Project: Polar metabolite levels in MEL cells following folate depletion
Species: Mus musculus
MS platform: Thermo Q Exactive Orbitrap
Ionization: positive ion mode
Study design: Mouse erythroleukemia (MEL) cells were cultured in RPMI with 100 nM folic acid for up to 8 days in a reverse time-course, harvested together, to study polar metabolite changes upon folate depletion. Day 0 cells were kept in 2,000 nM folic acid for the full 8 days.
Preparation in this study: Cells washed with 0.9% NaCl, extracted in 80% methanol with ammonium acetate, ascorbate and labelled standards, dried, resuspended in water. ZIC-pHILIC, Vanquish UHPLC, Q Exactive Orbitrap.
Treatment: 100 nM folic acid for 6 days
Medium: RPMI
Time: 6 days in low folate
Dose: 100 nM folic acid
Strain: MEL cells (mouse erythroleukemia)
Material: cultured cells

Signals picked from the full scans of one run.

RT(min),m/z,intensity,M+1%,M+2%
8.18,168.138,1.2e5,-,-
8.18,167.061,1.1e5,-,-
8.18,178.122,1.1e5,-,-
8.18,252.053,1.0e5,-,-
8.18,193.002,6.5e4,-,-
8.18,159.168,6.3e4,-,-
8.18,180.102,6.2e4,-,-
8.18,166.107,5.1e4,-,-
8.20,355.233,9.3e4,-,-
8.22,172.067,5.9e5,-,-
8.22,950.711,1.5e5,100,-
8.22,188.035,1.2e5,-,-
8.22,951.266,1.1e5,-,-
8.22,149.027,7.8e4,-,-
8.22,143.040,6.9e4,-,-
8.22,162.998,5.4e4,-,-
8.22,234.982,5.2e4,-,-
8.26,243.108,9.2e4,-,-
8.28,357.213,1.6e5,-,-
8.30,123.040,5.6e5,14,-
8.30,82.014,1.7e5,-,-
8.30,306.129,1.7e5,5,-
8.30,247.129,1.4e5,-,-
8.30,951.156,1.2e5,-,-
8.30,116.107,7.7e4,-,-
8.30,224.113,7.5e4,-,-
8.30,227.175,7.2e4,-,-
8.30,218.987,7.2e4,-,-
8.30,464.373,7.1e4,-,-
8.30,155.107,6.6e4,-,-
8.30,166.046,6.4e4,-,-
8.30,290.123,5.4e4,-,-
8.30,102.055,4.9e4,-,-
8.33,163.054,3.4e5,-,-
8.33,261.108,2.3e5,16,-
8.33,243.097,2.2e5,-,-
8.33,164.067,1.1e5,-,-
8.33,141.051,5.7e4,-,-
8.35,380.112,7.0e4,-,-
8.37,230.042,3.4e5,-,-
